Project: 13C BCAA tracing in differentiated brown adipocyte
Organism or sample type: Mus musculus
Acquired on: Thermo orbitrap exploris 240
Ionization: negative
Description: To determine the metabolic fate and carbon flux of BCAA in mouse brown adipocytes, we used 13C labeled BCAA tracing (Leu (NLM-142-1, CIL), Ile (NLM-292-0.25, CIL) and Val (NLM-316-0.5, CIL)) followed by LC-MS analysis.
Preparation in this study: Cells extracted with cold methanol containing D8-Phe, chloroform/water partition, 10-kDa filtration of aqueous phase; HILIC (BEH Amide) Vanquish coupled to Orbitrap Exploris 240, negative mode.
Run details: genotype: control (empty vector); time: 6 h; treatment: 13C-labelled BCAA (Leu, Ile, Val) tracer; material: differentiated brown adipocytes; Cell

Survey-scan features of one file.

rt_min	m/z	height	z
6.67	131.0462	1.2e5	-
6.67	313.9311	8.4e4	-
6.68	103.0310	1.9e5	-
6.70	102.0278	8.4e5	-
6.70	73.0570	5.8e5	-
6.70	161.0455	4.7e5	-
6.70	166.9961	3.9e5	1
6.70	248.9993	3.7e5	1
6.70	115.0401	2.8e5	1
6.70	331.0027	1.4e5	1
6.70	288.9919	1.2e5	1
6.70	413.0052	9.3e4	1
6.70	149.0277	9.2e4	-
6.70	272.8833	8.6e4	-
6.70	229.9919	8.4e4	-
6.70	370.9945	8.3e4	1
6.72	143.0350	1.0e5	-
6.72	228.0643	9.9e4	-
6.72	335.0671	8.8e4	-
6.74	164.0387	3.6e5	-
6.74	166.0622	1.8e5	-
6.74	164.0556	1.6e5	-
6.74	162.0489	8.8e4	-
6.74	203.0562	7.6e4	-
6.74	165.0589	7.3e4	-
6.75	181.0094	1.8e5	-
6.75	262.9552	8.3e4	-
6.75	246.0418	8.0e4	-
6.77	169.0731	8.7e4	-
6.78	115.0035	4.9e5	-
6.78	241.0930	1.7e5	-
6.78	308.0989	1.7e5	1
6.78	304.0887	9.3e4	-
6.78	189.0881	9.2e4	-
6.78	473.0741	7.3e4	-
6.79	71.0138	4.5e5	-
6.79	148.0719	2.2e5	-
6.79	161.0091	1.7e5	-
6.79	286.1022	1.6e5	-
6.79	129.0580	9.5e4	-
6.79	413.0528	8.6e4	1
6.81	227.0650	1.1e6	1
6.81	112.9857	7.9e5	-
6.81	315.1199	6.4e5	1
6.81	167.0438	3.8e5	1
6.81	249.0469	3.7e5	1
6.81	319.0273	3.4e5	-
6.81	309.0682	3.0e5	1
6.81	215.1401	2.9e5	-
6.81	127.0513	2.9e5	1
6.81	395.1157	2.3e5	1
6.81	335.0951	1.6e5	-
6.81	331.0501	1.5e5	-
6.81	481.1640	1.5e5	-
6.81	128.0354	1.4e5	-
6.81	289.0395	1.2e5	1
6.81	417.0978	1.1e5	1
6.81	218.1502	1.1e5	-
6.81	397.1225	1.1e5	-
6.81	477.1192	1.0e5	1
6.81	483.1708	9.9e4	-
6.81	563.1674	6.9e4	-
6.82	104.0353	1.1e6	1
6.82	391.0707	1.3e5	1
6.82	197.0068	1.1e5	-
6.85	189.0129	8.2e5	1
6.85	231.0599	4.0e5	-
6.85	278.0006	3.8e5	-
6.85	74.0247	3.7e5	-
6.85	272.0865	3.6e5	1
6.85	186.0384	3.5e5	-
6.85	245.0755	1.4e5	-
6.85	72.0091	8.9e4	-
6.85	268.0416	8.4e4	-
6.86	280.1039	1.2e5	-
6.86	290.0236	6.9e4	-
6.88	102.0277	4.7e5	1
6.88	131.0462	2.0e5	-
6.88	218.0670	7.9e4	-
6.88	213.0493	7.3e4	-
6.88	216.0238	7.3e4	-
6.89	182.9968	2.3e5	-
6.90	145.0507	2.3e5	-
6.90	139.0377	1.5e5	-
6.90	205.0094	1.4e5	-
6.90	331.0720	9.9e4	1
6.90	245.0020	9.4e4	1
6.90	142.0122	8.7e4	-
6.90	269.0020	7.1e4	-
6.92	295.0429	3.0e5	1
6.92	214.0486	2.0e5	-
6.92	146.9935	1.2e5	-
6.92	443.1405	1.1e5	-
6.92	317.0248	8.7e4	-
6.92	506.1364	7.8e4	-
6.96	73.0295	4.8e5	1
6.96	120.0294	2.4e5	1
6.96	221.0044	7.1e4	-
6.97	131.0350	2.5e5	-
6.97	143.9914	1.1e5	-
6.99	324.0509	1.0e5	-
7.00	112.9856	7.7e5	-
7.00	242.0800	4.4e5	-
7.00	188.0565	2.8e5	-
7.00	253.0095	2.6e5	-
7.00	398.1192	2.0e5	-
7.00	480.1229	1.0e5	-
7.00	404.1043	8.9e4	-
7.00	400.0987	8.9e4	-
7.00	420.1015	7.8e4	-
7.00	190.0632	7.5e4	-
7.00	239.0399	7.5e4	-
7.00	292.0164	7.0e4	-
7.01	193.0354	7.4e5	1
7.01	330.0768	3.8e5	1
7.01	278.0006	2.2e5	-
7.01	232.9791	1.2e5	-
7.03	172.9579	8.1e5	-
7.03	194.9059	4.5e5	-
7.03	235.9536	3.5e5	-
7.03	313.9311	1.1e5	-
7.03	236.9530	8.3e4	-
7.06	506.1364	2.3e5	-
7.07	318.0766	9.3e5	-
7.07	129.0194	7.3e5	1
7.07	340.0579	3.5e5	-
7.07	443.1405	2.2e5	-
7.07	260.9803	1.3e5	-
7.07	410.9871	1.2e5	-
7.07	349.0748	1.1e5	-
7.07	78.9586	1.0e5	-
7.07	285.9712	7.5e4	-
7.08	182.0223	1.0e6	-
7.08	104.0353	9.6e5	-
7.08	223.0200	9.2e5	1
7.08	145.0619	8.2e5	1
7.08	325.1255	7.6e5	-
7.08	217.0030	6.2e5	-
7.08	236.0776	4.5e5	-
7.08	305.0233	4.4e5	-
7.08	135.9805	3.0e5	-
7.08	200.0330	2.7e5	-
7.08	177.0404	2.7e5	-
7.08	173.0932	2.5e5	-
7.08	299.0063	2.3e5	-
7.08	131.0462	2.2e5	-
7.08	325.0770	2.1e5	-
7.08	345.0151	2.1e5	-
7.08	344.1015	1.5e5	-
7.08	365.0317	1.4e5	-
7.08	196.0545	1.4e5	-
7.08	387.0257	1.4e5	-
7.08	164.0387	1.4e5	-
7.08	286.9739	1.3e5	-
7.08	406.1288	1.2e5	-
7.08	262.9553	1.2e5	-
7.08	327.1320	1.1e5	-
7.08	103.0401	1.1e5	-
7.08	205.0525	9.7e4	-
7.08	381.0090	9.3e4	-
7.08	201.0709	9.3e4	-
7.08	303.9974	9.2e4	-
7.08	113.0244	8.7e4	-
7.08	333.1306	8.7e4	-
7.08	360.9892	8.7e4	-
7.08	251.0149	8.6e4	-
7.10	547.1687	9.8e5	-
7.10	155.0018	9.2e5	-
7.10	283.0297	8.3e5	-
7.10	87.0087	6.7e5	-
7.10	119.0350	5.1e5	-
7.10	203.0743	3.8e5	-
7.10	231.0621	3.7e5	-
7.10	114.0197	3.2e5	-
7.10	334.1260	3.1e5	-
7.10	278.0259	3.1e5	-
7.10	261.0593	3.0e5	-
7.10	321.0806	2.8e5	-
7.10	203.0865	2.5e5	-
7.10	159.0298	2.4e5	-
7.10	156.9908	2.4e5	-
7.10	199.0013	2.3e5	-
7.10	324.0940	2.3e5	-
7.10	163.0248	2.2e5	-
7.10	99.0087	2.2e5	-
7.10	115.0037	2.2e5	-
7.10	365.0893	2.1e5	-
7.10	343.0618	2.0e5	-
7.10	191.0197	2.0e5	-
7.10	158.0094	1.7e5	-
7.10	130.0510	1.7e5	-
7.10	165.0404	1.6e5	-
7.10	311.1098	1.6e5	-
7.10	341.1083	1.5e5	-
7.10	203.9680	1.5e5	-
7.10	282.0336	1.4e5	-
7.10	166.9837	1.4e5	-
7.10	266.0882	1.4e5	-
7.10	125.0245	1.3e5	-
7.10	324.0509	1.3e5	-
7.10	184.0285	1.3e5	-
7.10	145.0143	1.0e5	-
7.10	337.0546	9.8e4	-
7.10	175.0249	9.2e4	-
7.10	116.0354	8.6e4	-
7.10	184.9379	6.9e4	-
7.10	380.0588	6.9e4	-
7.11	133.0143	6.5e5	-
7.11	269.0879	2.1e5	-
7.11	258.9824	1.2e5	-
7.13	278.9815	4.3e5	-
7.13	326.1097	3.9e5	-
7.13	217.0466	2.6e5	-
7.13	361.0067	1.9e5	-
7.13	416.1407	1.7e5	1
7.13	335.0796	1.4e5	-
7.13	103.0311	1.4e5	-
7.13	156.0303	1.4e5	-
7.13	166.9751	9.5e4	-
7.13	96.9696	9.4e4	-
7.13	404.0863	8.6e4	-
7.14	562.0921	9.9e5	1
7.14	168.0278	6.0e5	1
7.14	103.0594	5.3e5	-
7.14	339.0691	5.2e5	-
7.14	136.9646	4.9e5	-
7.14	129.0387	4.6e5	-
7.14	150.0593	4.2e5	-
7.14	228.0490	3.7e5	-
7.14	194.9058	3.3e5	-
7.14	359.0442	2.9e5	-
7.14	336.0510	2.7e5	-
7.14	231.0235	1.7e5	-
7.14	353.0364	1.5e5	-
7.14	320.0113	1.4e5	-
7.14	104.0628	1.3e5	-
7.14	259.9634	1.2e5	-
7.14	331.0448	1.0e5	-
7.14	88.9880	7.3e4	-
7.16	112.9856	8.6e5	-
7.16	245.9712	3.4e5	-
7.16	293.0992	3.0e5	-
7.16	98.0247	1.9e5	-
7.16	78.9590	1.8e5	-
7.16	183.9707	1.6e5	-
7.16	295.1060	1.3e5	-
7.16	290.1270	1.2e5	-
7.16	205.0353	7.2e4	-
7.17	475.1115	6.0e5	-
7.17	497.0935	6.0e5	1
7.17	305.0451	3.3e5	1
7.17	367.0562	3.0e5	-
7.17	307.0749	2.6e5	-
7.17	160.0251	2.6e5	-
7.17	499.1003	2.3e5	-
7.17	321.0877	2.1e5	-
7.17	309.0399	2.1e5	-
7.17	272.0890	1.9e5	-
7.17	477.1182	1.9e5	-
7.17	489.0698	1.7e5	-
7.17	114.9363	1.4e5	-
7.17	331.0721	1.4e5	-
7.17	519.0757	1.2e5	-
7.17	611.1451	1.0e5	-
7.17	243.0622	9.4e4	-
7.17	258.0733	8.5e4	-
7.17	320.0559	8.2e4	-
7.19	635.1426	1.1e6	1
7.19	207.0510	4.1e5	-
7.19	657.1247	3.9e5	1
7.19	121.0885	3.9e5	-
7.19	123.9021	2.1e5	-
7.19	664.1179	1.7e5	-
7.19	344.0319	1.5e5	-
7.19	679.1064	1.5e5	1
7.19	310.0791	1.5e5	-
7.19	74.0247	1.5e5	-
7.19	406.0016	1.3e5	-
7.19	125.9004	7.9e4	-
7.19	116.9345	7.0e4	-
7.20	132.0299	3.9e5	1
7.20	71.0138	2.8e5	-
7.20	438.0822	2.4e5	-
7.20	233.0475	2.2e5	-
7.21	462.0799	4.5e5	-
7.21	72.9931	3.0e5	-
7.21	484.0618	3.0e5	1
7.21	236.9991	1.3e5	-
7.21	203.0865	7.1e4	-
7.23	289.0179	1.0e6	1
7.23	155.0018	8.9e5	-
7.23	386.9689	7.4e5	-
7.23	235.9917	4.8e5	1
7.23	461.0959	2.9e5	1
7.23	278.0319	2.3e5	-
7.23	310.0158	2.0e5	1
7.23	331.9479	2.0e5	1
7.23	267.0359	1.8e5	-
7.23	444.0371	1.5e5	-
7.23	570.0759	1.2e5	-
7.23	301.0656	1.2e5	1
7.23	215.0173	1.2e5	-
7.23	304.0078	1.0e5	-
7.23	321.0637	9.0e4	-
7.23	641.0908	7.0e4	1
7.23	277.0356	7.0e4	-
7.24	88.0404	4.4e5	1
7.24	313.9691	3.4e5	-
7.24	443.0530	3.1e5	-
7.24	483.0778	2.2e5	1
7.24	279.0350	2.0e5	-
7.24	135.0403	1.5e5	-
7.24	392.9422	1.2e5	-
7.24	327.0018	1.2e5	-
7.24	331.0438	1.2e5	-
7.24	315.9644	1.1e5	1
7.24	312.0020	1.1e5	-
7.24	331.9977	8.8e4	-
7.24	231.9556	8.1e4	-
7.24	491.0145	7.5e4	-
7.24	638.0977	7.2e4	-
7.24	620.0552	7.2e4	-
7.26	442.0690	4.1e5	1
7.26	309.0318	3.8e5	1
7.26	154.0122	2.3e5	-
7.26	232.9396	1.8e5	-
7.26	464.0510	1.7e5	1
7.26	133.0202	1.7e5	-
7.26	619.0703	1.4e5	1
7.26	303.0237	1.1e5	-
7.26	290.0598	8.2e4	-
7.27	316.0611	9.5e4	-
7.29	214.0333	3.4e5	1
7.29	331.0137	2.1e5	1
7.29	203.0309	1.5e5	-
7.29	179.0381	1.3e5	-
7.29	229.9983	7.6e4	-
7.30	217.0078	3.3e5	-
7.30	254.9912	9.6e4	-
7.32	273.0382	7.7e5	-
7.32	217.9918	2.2e5	1
7.32	318.0185	1.8e5	-
7.32	247.9711	8.6e4	-
7.32	428.0574	7.8e4	-
7.33	236.0153	5.6e5	1
7.33	412.0682	1.8e5	-
7.33	486.0433	1.2e5	-
7.33	251.9893	1.0e5	-
7.36	101.0244	5.2e5	-
7.37	226.9963	2.5e5	-
7.37	386.0330	1.9e5	-
7.37	563.0324	1.0e5	-
7.38	272.0542	3.3e5	1
7.38	294.0362	8.1e4	-
7.38	198.0173	7.1e4	-
7.40	542.0810	2.3e5	1
7.40	246.9812	1.1e5	-
7.41	223.0200	1.7e5	-
7.41	305.0233	8.6e4	-
7.41	210.9723	7.9e4	-
7.43	155.0018	8.2e5	-
7.43	534.0972	2.1e5	-
7.43	146.9660	1.6e5	-
7.43	181.0094	7.6e4	-
7.43	258.0468	7.1e4	-
7.43	263.0126	7.1e4	-
7.44	101.0244	4.8e5	-
7.45	121.0885	2.7e5	-
7.45	258.0385	2.5e5	-
7.45	308.0560	2.4e5	-
7.45	176.0394	1.1e5	-
7.45	272.0889	1.0e5	-
7.47	116.0353	7.8e4	-
7.48	343.0688	5.2e5	1
7.48	374.0660	2.2e5	-
7.48	240.8708	1.7e5	-
7.48	425.0722	1.2e5	-
7.48	234.8722	1.1e5	-
7.48	365.0509	9.0e4	-
7.48	202.0358	8.6e4	-
7.50	353.0768	6.8e5	1
7.50	399.0460	1.7e5	-
7.50	375.0588	1.3e5	-
7.50	238.8701	1.1e5	-
7.51	304.1152	1.6e5	-
7.51	403.5554	1.2e5	2
7.51	243.0986	9.0e4	-
7.51	320.0560	8.0e4	-
7.52	194.9059	9.3e5	-
7.52	110.9853	8.4e5	-
7.52	78.9590	3.1e5	-
7.52	116.9286	2.0e5	-
7.52	192.9883	1.8e5	-
7.52	435.0848	1.0e5	-
7.52	188.9626	8.0e4	-
7.54	155.0018	8.4e5	-
7.54	482.1450	2.6e5	1
7.54	195.9059	1.5e5	-
7.54	236.9531	1.4e5	1
7.54	288.9498	1.1e5	-
